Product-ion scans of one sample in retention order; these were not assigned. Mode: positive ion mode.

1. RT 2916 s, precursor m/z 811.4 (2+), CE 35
{666.5, 9%}; {680.1, 48%}
{680.9, 10%}; {722.6, 13%}
{736.6, 100%}; {737.4, 18%}
{788.1, 17%}; {793.6, 12%}
{1164.5, 12%}; {1165.5, 13%}

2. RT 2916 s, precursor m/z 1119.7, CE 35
{915.7, 40%}; {920.4, 45%}
{925.0, 40%}; {962.7, 59%}
{1022.4, 37%}; {1044.7, 89%}
{1061.4, 72%}; {1081.3, 56%}
{1091.8, 100%}; {1101.8, 99%}

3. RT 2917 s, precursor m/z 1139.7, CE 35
{914.6, 2%}; {1010.5, 4%}
{1053.5, 3%}; {1081.5, 100%}
{1082.6, 3%}; {1111.6, 3%}
{1121.5, 39%}

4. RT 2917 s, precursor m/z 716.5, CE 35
{575.4, 100%}

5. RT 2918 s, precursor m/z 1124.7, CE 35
{864.4, 3%}; {994.7, 3%}
{995.7, 7%}; {1038.6, 4%}
{1062.8, 2%}; {1065.8, 34%}
{1066.6, 100%}; {1096.6, 4%}
{1105.6, 6%}; {1106.7, 26%}

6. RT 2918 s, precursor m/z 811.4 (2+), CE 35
{666.4, 16%}; {680.2, 47%}
{680.9, 19%}; {722.8, 16%}
{736.7, 100%}; {737.5, 29%}
{788.4, 26%}; {793.7, 12%}
{1066.5, 11%}; {1165.5, 19%}

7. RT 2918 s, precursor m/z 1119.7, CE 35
{722.3, 33%}; {893.6, 40%}
{896.7, 41%}; {958.8, 54%}
{1008.7, 39%}; {1047.0, 32%}
{1064.5, 56%}; {1075.4, 63%}
{1089.7, 43%}; {1091.6, 100%}

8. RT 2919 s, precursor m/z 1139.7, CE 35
{914.5, 2%}; {1010.6, 4%}
{1053.5, 2%}; {1081.6, 100%}
{1082.6, 2%}; {1111.6, 2%}
{1121.6, 37%}

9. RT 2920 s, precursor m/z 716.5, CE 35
{575.3, 100%}

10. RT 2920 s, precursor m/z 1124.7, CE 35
{864.5, 2%}; {949.7, 2%}
{995.5, 6%}; {1038.6, 3%}
{1062.7, 2%}; {1065.8, 11%}
{1066.5, 100%}; {1067.5, 2%}
{1096.5, 5%}; {1106.6, 24%}

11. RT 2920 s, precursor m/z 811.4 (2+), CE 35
{666.5, 14%}; {680.2, 51%}
{680.9, 18%}; {722.8, 13%}
{736.8, 100%}; {737.4, 29%}
{788.5, 24%}; {793.7, 15%}
{1164.5, 9%}; {1165.6, 18%}

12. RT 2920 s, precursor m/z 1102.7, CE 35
{485.4, 14%}; {486.2, 20%}
{647.2, 20%}; {648.4, 34%}
{665.2, 72%}; {666.3, 100%}
{892.2, 14%}; {893.3, 12%}
{1044.0, 31%}; {1084.4, 44%}

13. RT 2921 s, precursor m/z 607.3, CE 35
{227.2, 1%}; {265.2, 1%}
{363.2, 8%}; {395.2, 100%}
{396.2, 6%}; {575.2, 3%}
{591.2, 1%}

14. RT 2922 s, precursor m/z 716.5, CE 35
{575.4, 100%}

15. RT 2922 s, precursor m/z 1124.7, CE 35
{864.5, 2%}; {899.6, 1%}
{949.7, 2%}; {995.6, 6%}
{1038.5, 4%}; {1062.7, 1%}
{1066.5, 100%}; {1067.6, 2%}
{1096.6, 4%}; {1106.6, 23%}

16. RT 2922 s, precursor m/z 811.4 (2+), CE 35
{666.5, 17%}; {680.2, 51%}
{681.0, 14%}; {722.7, 12%}
{736.7, 100%}; {737.5, 34%}
{788.5, 17%}; {793.6, 12%}
{1165.5, 19%}; {1222.6, 9%}

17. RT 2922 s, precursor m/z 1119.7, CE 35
{638.0, 22%}; {683.8, 31%}
{764.4, 42%}; {851.3, 22%}
{877.3, 22%}; {962.5, 31%}
{1027.7, 29%}; {1075.6, 23%}
{1091.7, 100%}; {1092.6, 30%}

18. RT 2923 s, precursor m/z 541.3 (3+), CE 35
{481.9, 3%}; {491.4, 17%}
{497.7, 6%}; {498.4, 3%}
{509.7, 14%}; {525.6, 5%}
{679.7, 4%}; {680.4, 3%}
{736.3, 100%}; {736.9, 66%}

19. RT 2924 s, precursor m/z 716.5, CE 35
{575.4, 100%}

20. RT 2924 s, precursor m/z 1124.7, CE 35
{864.6, 2%}; {899.5, 1%}
{995.6, 7%}; {1038.6, 4%}
{1062.7, 2%}; {1065.8, 18%}
{1066.6, 100%}; {1067.5, 2%}
{1096.6, 4%}; {1106.6, 28%}

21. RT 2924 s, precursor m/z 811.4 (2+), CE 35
{666.6, 9%}; {680.2, 44%}
{681.0, 10%}; {722.7, 10%}
{736.8, 100%}; {788.2, 14%}
{793.8, 8%}; {1066.5, 5%}
{1164.5, 10%}; {1165.5, 13%}

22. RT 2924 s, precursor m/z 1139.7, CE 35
{879.4, 1%}; {914.6, 2%}
{1010.6, 5%}; {1053.6, 3%}
{1081.6, 100%}; {1082.6, 2%}
{1111.6, 2%}; {1121.5, 40%}

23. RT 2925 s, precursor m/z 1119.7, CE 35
{668.6, 20%}; {785.4, 28%}
{878.5, 24%}; {1008.6, 44%}
{1013.9, 20%}; {1073.5, 43%}
{1087.2, 23%}; {1091.6, 100%}
{1101.6, 37%}; {1102.5, 19%}

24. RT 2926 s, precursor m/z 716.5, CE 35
{575.4, 100%}

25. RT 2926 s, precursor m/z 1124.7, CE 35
{864.6, 2%}; {949.6, 2%}
{994.4, 2%}; {995.6, 7%}
{1038.5, 4%}; {1062.7, 2%}
{1066.0, 22%}; {1066.7, 100%}
{1096.7, 3%}; {1106.6, 29%}

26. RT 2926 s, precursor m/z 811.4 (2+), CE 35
{666.2, 10%}; {680.4, 58%}
{722.8, 11%}; {728.1, 7%}
{736.9, 100%}; {788.3, 15%}
{789.1, 7%}; {793.6, 9%}
{1165.6, 14%}; {1222.5, 7%}

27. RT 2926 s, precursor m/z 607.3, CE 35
{265.1, 1%}; {363.2, 9%}
{395.2, 100%}; {396.3, 6%}
{575.2, 2%}

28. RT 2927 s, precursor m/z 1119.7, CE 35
{689.5, 46%}; {763.3, 80%}
{837.2, 51%}; {933.0, 48%}
{958.2, 56%}; {962.5, 72%}
{1008.6, 44%}; {1075.7, 58%}
{1089.7, 57%}; {1092.4, 100%}

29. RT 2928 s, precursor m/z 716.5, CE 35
{575.4, 100%}

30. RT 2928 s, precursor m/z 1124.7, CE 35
{864.5, 3%}; {899.5, 2%}
{994.6, 2%}; {995.6, 7%}
{1038.7, 4%}; {1066.0, 16%}
{1066.6, 100%}; {1067.5, 2%}
{1096.7, 5%}; {1106.6, 29%}

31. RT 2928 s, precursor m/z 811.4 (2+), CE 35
{666.2, 19%}; {680.2, 52%}
{680.9, 18%}; {722.8, 19%}
{736.8, 100%}; {737.4, 32%}
{788.5, 27%}; {793.9, 12%}
{1165.5, 19%}; {1222.5, 10%}

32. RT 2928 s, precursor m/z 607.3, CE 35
{265.2, 1%}; {363.2, 9%}
{395.2, 100%}; {396.3, 6%}
{575.2, 2%}

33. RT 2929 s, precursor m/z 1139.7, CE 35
{914.5, 2%}; {1010.6, 5%}
{1053.6, 3%}; {1081.5, 100%}
{1082.6, 2%}; {1111.6, 2%}
{1121.5, 39%}

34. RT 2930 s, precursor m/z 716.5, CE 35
{575.4, 100%}

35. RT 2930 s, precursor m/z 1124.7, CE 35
{864.5, 2%}; {899.5, 2%}
{949.5, 2%}; {995.5, 7%}
{1038.6, 4%}; {1065.9, 20%}
{1066.6, 100%}; {1096.6, 4%}
{1105.9, 3%}; {1106.6, 29%}

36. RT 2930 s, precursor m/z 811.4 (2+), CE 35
{666.1, 15%}; {680.2, 54%}
{681.0, 17%}; {723.1, 17%}
{736.8, 100%}; {737.4, 35%}
{788.5, 22%}; {793.4, 10%}
{1066.5, 12%}; {1165.5, 18%}

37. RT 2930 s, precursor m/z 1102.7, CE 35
{485.3, 17%}; {486.3, 24%}
{647.3, 15%}; {648.3, 28%}
{665.3, 81%}; {666.4, 100%}
{892.3, 11%}; {1043.7, 11%}
{1044.3, 13%}; {1084.7, 45%}

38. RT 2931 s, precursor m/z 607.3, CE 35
{265.2, 1%}; {363.2, 8%}
{393.3, 1%}; {395.2, 100%}
{396.4, 5%}; {575.3, 2%}
{591.3, 1%}

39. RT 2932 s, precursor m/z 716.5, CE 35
{575.4, 100%}

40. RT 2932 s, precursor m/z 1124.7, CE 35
{864.5, 2%}; {994.6, 3%}
{995.6, 6%}; {1038.6, 4%}
{1065.7, 36%}; {1066.6, 100%}
{1095.9, 2%}; {1096.8, 3%}
{1105.7, 8%}; {1106.7, 25%}

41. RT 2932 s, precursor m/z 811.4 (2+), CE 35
{666.5, 14%}; {680.2, 51%}
{681.0, 14%}; {722.7, 14%}
{736.8, 100%}; {737.5, 36%}
{788.5, 23%}; {1164.7, 10%}
{1165.5, 16%}; {1222.6, 9%}

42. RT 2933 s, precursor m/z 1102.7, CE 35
{485.1, 21%}; {486.3, 24%}
{647.3, 18%}; {648.2, 34%}
{665.2, 59%}; {666.3, 100%}
{892.5, 9%}; {971.5, 9%}
{1044.4, 22%}; {1084.5, 53%}

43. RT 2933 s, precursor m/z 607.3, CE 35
{265.1, 1%}; {363.2, 7%}
{395.2, 100%}; {396.3, 7%}
{575.2, 3%}; {591.3, 1%}

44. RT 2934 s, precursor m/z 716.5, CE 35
{575.4, 100%}

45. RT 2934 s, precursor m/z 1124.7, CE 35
{864.5, 2%}; {899.6, 1%}
{949.7, 1%}; {994.9, 2%}
{995.7, 6%}; {1038.7, 3%}
{1062.7, 2%}; {1066.5, 100%}
{1096.8, 3%}; {1106.6, 24%}

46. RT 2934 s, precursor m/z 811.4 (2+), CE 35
{666.1, 11%}; {680.2, 48%}
{681.0, 11%}; {722.9, 13%}
{728.1, 6%}; {736.9, 100%}
{788.3, 13%}; {788.9, 7%}
{793.6, 9%}; {1165.5, 16%}

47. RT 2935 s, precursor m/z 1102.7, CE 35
{485.3, 21%}; {486.2, 22%}
{607.2, 14%}; {647.2, 21%}
{648.3, 33%}; {665.3, 74%}
{666.2, 100%}; {1043.8, 10%}
{1044.5, 11%}; {1084.6, 42%}

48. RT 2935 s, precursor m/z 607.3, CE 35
{227.3, 1%}; {363.2, 7%}
{393.5, 1%}; {395.2, 100%}
{396.2, 6%}; {575.3, 2%}

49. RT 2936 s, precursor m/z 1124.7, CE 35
{864.5, 2%}; {994.9, 1%}
{995.6, 6%}; {1038.6, 5%}
{1062.8, 1%}; {1065.9, 13%}
{1066.6, 100%}; {1067.7, 3%}
{1096.6, 5%}; {1106.6, 27%}

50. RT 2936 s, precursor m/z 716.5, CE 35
{575.4, 100%}

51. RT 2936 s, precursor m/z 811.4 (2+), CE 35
{666.2, 17%}; {679.7, 12%}
{680.5, 53%}; {723.0, 16%}
{736.7, 100%}; {737.4, 27%}
{788.4, 23%}; {1066.5, 11%}
{1164.7, 11%}; {1165.5, 14%}

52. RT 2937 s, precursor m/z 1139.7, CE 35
{914.4, 2%}; {1010.7, 4%}
{1053.5, 3%}; {1077.6, 1%}
{1081.6, 100%}; {1082.5, 2%}
{1111.6, 3%}; {1121.6, 39%}

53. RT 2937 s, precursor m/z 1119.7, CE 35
{636.4, 41%}; {830.2, 61%}
{942.1, 40%}; {948.7, 33%}
{958.7, 47%}; {960.7, 54%}
{990.4, 36%}; {1075.6, 100%}
{1089.8, 42%}; {1091.6, 55%}

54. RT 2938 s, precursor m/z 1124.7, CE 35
{864.5, 2%}; {949.7, 2%}
{994.6, 2%}; {995.6, 8%}
{1038.8, 3%}; {1066.0, 38%}
{1066.6, 100%}; {1096.7, 4%}
{1106.0, 4%}; {1106.6, 27%}

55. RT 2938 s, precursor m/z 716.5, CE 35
{575.4, 100%}

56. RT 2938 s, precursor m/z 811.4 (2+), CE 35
{666.2, 14%}; {680.2, 62%}
{680.9, 24%}; {722.8, 19%}
{736.7, 100%}; {737.4, 40%}
{788.5, 29%}; {793.6, 14%}
{1164.6, 10%}; {1165.6, 22%}

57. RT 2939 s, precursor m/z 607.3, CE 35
{227.2, 1%}; {265.1, 1%}
{363.2, 8%}; {365.3, 1%}
{393.3, 1%}; {395.2, 100%}
{396.3, 5%}; {575.2, 3%}
{591.2, 1%}

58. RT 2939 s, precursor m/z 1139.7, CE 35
{879.4, 1%}; {914.5, 1%}
{1010.5, 4%}; {1053.7, 3%}
{1077.6, 1%}; {1081.5, 100%}
{1082.5, 1%}; {1111.5, 2%}
{1121.5, 40%}

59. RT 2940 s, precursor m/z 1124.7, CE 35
{864.4, 3%}; {994.6, 2%}
{995.6, 8%}; {1038.6, 4%}
{1062.6, 2%}; {1066.0, 31%}
{1066.7, 100%}; {1096.6, 5%}
{1106.1, 6%}; {1106.7, 26%}

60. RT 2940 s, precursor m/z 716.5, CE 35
{575.4, 100%}

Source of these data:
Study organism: Spinacia oleracea
MS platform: LTQ-FT (Thermo Fisher Scientific)
This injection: cultivar: Nihon; organism: Spinacia oleracea; tissue: leaf
Study: Comparison of leaf metabolites among spinach varieties
Repository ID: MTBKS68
